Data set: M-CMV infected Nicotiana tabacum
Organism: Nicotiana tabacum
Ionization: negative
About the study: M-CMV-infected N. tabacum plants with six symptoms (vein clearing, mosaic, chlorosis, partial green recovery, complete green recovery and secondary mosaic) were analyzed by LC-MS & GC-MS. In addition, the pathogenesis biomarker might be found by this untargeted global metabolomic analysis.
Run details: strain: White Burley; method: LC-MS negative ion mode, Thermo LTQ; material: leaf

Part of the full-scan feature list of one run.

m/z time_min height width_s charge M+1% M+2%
191.0 0.56 6.4e5 2 1 6 2
173.0 0.56 4.1e4 3 1 7 -
95.1 0.56 2.7e4 5 - - -
391.1 0.56 6.9e3 2 - - -
409.1 0.56 5.8e3 2 1 14 3
266.8 0.59 4.6e4 3 - - -
288.9 0.59 3.3e4 3 - - -
333.1 0.59 9.5e3 3 - - -
203.0 0.59 9.0e3 3 - - -
132.9 0.59 2.4e6 3 1 4 -
194.9 0.59 2.1e5 3 1 3 11
117.1 0.59 1.6e5 3 1 5 -
275.0 0.59 7.5e4 3 1 11 -
230.9 0.59 6.5e4 3 - - -
115.1 0.59 5.5e4 3 - - -
103.0 0.59 5.2e4 3 - - -
274.0 0.59 2.4e4 3 - - -
259.0 0.59 1.5e4 3 - - -
357.1 0.59 1.1e4 3 - - -
292.8 0.59 9.4e3 2 - - -
351.1 0.59 7.5e3 3 - - -
393.0 0.59 5.5e3 3 - - -
145.0 0.60 8.7e4 2 - - -
207.0 0.60 7.7e3 3 - - -
305.0 0.60 6.9e3 2 - - -
266.2 0.61 1.0e4 3 - - -
146.0 0.61 2.3e5 2 1 11 -
132.1 0.61 2.0e5 1 - - -
244.0 0.61 1.3e4 2 - - -
277.0 0.61 1.2e4 2 - - -
307.0 0.61 1.2e4 3 1 33 -
135.0 0.62 3.9e5 2 1 10 2
97.0 0.62 3.7e5 3 1 3 28
208.9 0.62 1.4e5 2 1 18 5
81.0 0.62 6.0e4 2 - - -
83.0 0.62 2.0e4 2 - - -
175.0 0.62 1.8e4 2 - - -
105.0 0.62 1.7e4 2 - - -
170.9 0.62 1.6e4 2 - - -
193.0 0.62 1.4e4 2 - - -
360.1 0.62 1.2e4 2 - - -
129.1 0.62 1.1e4 2 - - -
327.0 0.62 1.1e4 2 - - -
248.9 0.62 1.1e4 2 - - -
271.0 0.62 1.0e4 2 1 31 27
404.9 0.62 1.0e4 2 - - -
349.0 0.62 9.8e3 2 1 22 -
343.0 0.62 8.7e3 2 - - -
181.9 0.62 8.6e3 1 - - -
382.9 0.62 8.5e3 1 - - -
269.0 0.62 7.4e3 2 - - -
401.0 0.62 7.1e3 2 - - -
419.0 0.62 7.0e3 2 - - -
346.0 0.62 6.2e3 2 - - -
233.0 0.62 6.1e3 4 - - -
268.0 0.62 5.8e3 4 - - -
201.2 0.62 5.7e3 2 - - -
315.0 0.62 5.6e3 2 - - -
385.0 0.62 5.6e3 2 - - -
347.0 0.62 5.5e3 5 - - -
254.0 0.63 1.4e4 2 - - -
198.0 0.63 1.1e4 2 - - -
110.9 0.63 8.9e3 2 - - -
108.9 0.63 8.4e3 3 - - -
252.9 0.63 7.8e3 2 - - -
220.0 0.63 5.5e3 2 - - -
137.9 0.64 2.3e4 2 - - -
235.0 0.64 8.4e3 2 - - -
238.9 0.64 7.0e3 2 - - -
212.0 0.64 7.0e3 2 - - -
292.0 0.64 6.9e3 3 - - -
310.0 0.64 6.1e3 3 - - -
120.0 0.64 5.4e3 2 - - -
125.0 0.64 1.0e5 3 1 4 -
236.0 0.64 1.9e4 3 - - -
236.9 0.64 1.4e4 2 - - -
337.8 0.64 7.2e3 2 - - -
238.0 0.64 6.7e3 2 - - -
438.8 0.64 6.6e3 3 1 41 -
162.9 0.65 2.4e5 3 1 4 12
263.9 0.65 4.4e4 2 1 15 20
262.8 0.65 3.7e4 3 - - -
364.8 0.65 2.3e4 2 - - -
363.7 0.65 1.9e4 2 - - -
465.8 0.65 1.8e4 2 1 28 -
464.7 0.65 1.4e4 2 - - -
400.8 0.65 7.9e3 3 - - -
565.6 0.65 7.8e3 3 - - -
501.6 0.65 7.6e3 2 - - -
667.7 0.65 6.6e3 2 1 42 -
568.7 0.65 6.3e3 3 - - -
603.8 0.65 6.1e3 3 - - -
602.6 0.65 5.8e3 2 - - -
162.0 0.66 1.3e5 3 - - -
263.0 0.66 4.6e4 4 - - -
131.0 0.66 3.6e4 3 - - -
261.9 0.66 3.2e4 2 - - -
108.0 0.66 1.7e4 3 - - -
362.7 0.66 1.7e4 2 - - -
566.8 0.66 1.4e4 2 1 24 -
361.8 0.66 1.0e4 2 - - -
768.5 0.66 8.0e3 3 - - -
467.8 0.66 7.7e3 2 - - -
360.8 0.66 7.5e3 3 - - -
502.7 0.66 7.4e3 2 1 45 -
124.0 0.66 2.7e5 4 - - -
246.0 0.66 8.1e3 3 - - -
245.0 0.66 6.8e3 3 - - -
247.0 0.66 6.3e3 5 - - -
218.9 0.66 5.8e3 12 - - -
249.1 0.67 1.8e5 2 1 9 3
145.1 0.67 3.7e4 3 - - -
248.2 0.67 2.8e4 2 - - -
286.0 0.67 2.0e4 3 - - -
305.1 0.67 1.5e4 3 1 24 -
287.0 0.67 1.4e4 2 1 24 -
380.2 0.67 6.6e3 3 - - -
185.2 0.68 1.5e5 2 - - -
191.0 0.68 1.2e5 2 1 8 -
373.1 0.68 8.4e4 2 1 25 10
232.1 0.68 6.6e4 2 1 15 4
222.1 0.68 5.4e4 2 - - -
184.2 0.68 4.0e4 2 - - -
411.1 0.68 2.5e4 2 1 31 16
118.1 0.68 2.5e4 2 - - -
89.1 0.68 2.4e4 10 - - -
224.1 0.68 2.4e4 2 - - -
332.1 0.68 2.2e4 2 - - -
167.2 0.68 1.8e4 3 - - -
149.1 0.68 1.7e4 6 - - -
105.1 0.68 1.5e4 3 1 16 -
117.1 0.68 1.2e4 4 - - -
268.0 0.68 1.2e4 3 - - -
318.1 0.68 1.1e4 2 1 25 -
129.0 0.68 1.1e4 9 - - -
285.1 0.68 8.7e3 3 - - -
183.2 0.68 8.2e3 2 - - -
270.1 0.68 7.7e3 2 - - -
102.1 0.68 7.4e3 14 - - -
221.1 0.68 6.7e3 3 - - -
104.1 0.68 6.6e3 4 - - -
325.1 0.68 6.3e3 2 - - -
378.0 0.68 6.2e3 3 - - -
322.0 0.68 6.2e3 3 - - -
370.1 0.68 5.8e3 3 - - -
186.1 0.68 4.9e5 2 1 7 3
179.0 0.68 3.2e5 2 1 8 3
366.1 0.68 5.2e4 2 1 34 -
133.1 0.68 4.1e4 5 1 16 -
215.1 0.68 2.3e4 2 1 18 -
225.0 0.68 2.3e4 3 - - -
404.0 0.68 1.8e4 2 1 24 14
341.2 0.68 1.4e4 2 1 30 29
231.2 0.68 1.2e4 3 - - -
359.0 0.68 1.2e4 2 - - -
168.2 0.68 1.1e4 2 1 16 -
166.1 0.68 1.0e4 7 - - -
371.0 0.68 9.0e3 3 - - -
148.2 0.68 8.0e3 4 - - -
433.0 0.68 5.7e3 2 - - -
119.0 0.69 1.5e4 23 - - -
217.1 0.69 9.1e3 3 - - -
143.1 0.69 8.4e3 4 - - -
403.0 0.69 6.5e3 3 - - -
242.1 0.70 4.6e4 4 1 15 7
278.9 0.70 1.3e4 4 - - -
207.9 0.70 1.1e4 2 - - -
164.1 0.70 8.4e3 3 - - -
226.0 0.70 7.6e3 4 - - -
151.2 0.70 6.1e3 4 - - -
87.0 0.71 3.0e4 3 - - -
175.1 0.71 7.8e3 2 - - -
364.1 0.72 1.8e4 3 - - -
121.0 0.72 7.2e3 21 - - -
368.1 0.72 6.3e3 5 - - -
128.1 0.72 6.0e3 2 - - -
160.9 0.72 9.7e4 7 - - -
91.0 0.72 5.0e4 7 - - -
103.0 0.72 9.0e3 6 - - -
137.0 0.72 7.1e3 4 - - -
154.1 0.72 6.2e3 3 - - -
260.8 0.73 2.1e4 6 - - -
200.9 0.73 6.7e3 8 - - -
360.6 0.73 6.3e3 5 1 20 -
355.1 0.73 6.1e3 3 - - -
114.1 0.75 1.1e4 2 - - -
259.0 0.75 8.1e3 3 - - -
283.2 0.75 6.8e3 10 - - -
260.2 0.75 6.8e3 4 - - -
415.2 0.75 7.5e4 2 1 18 6
453.2 0.75 1.9e4 2 1 21 15
437.2 0.75 8.9e3 2 - - -
461.1 0.75 5.9e3 3 1 44 -
298.9 0.75 5.5e3 5 - - -
253.1 0.76 3.4e4 2 1 17 -
160.2 0.76 2.7e4 2 - - -
158.1 0.78 1.5e4 2 - - -
284.1 0.78 6.0e3 3 - - -
188.0 0.80 1.1e4 2 - - -
173.1 0.81 5.8e3 4 - - -
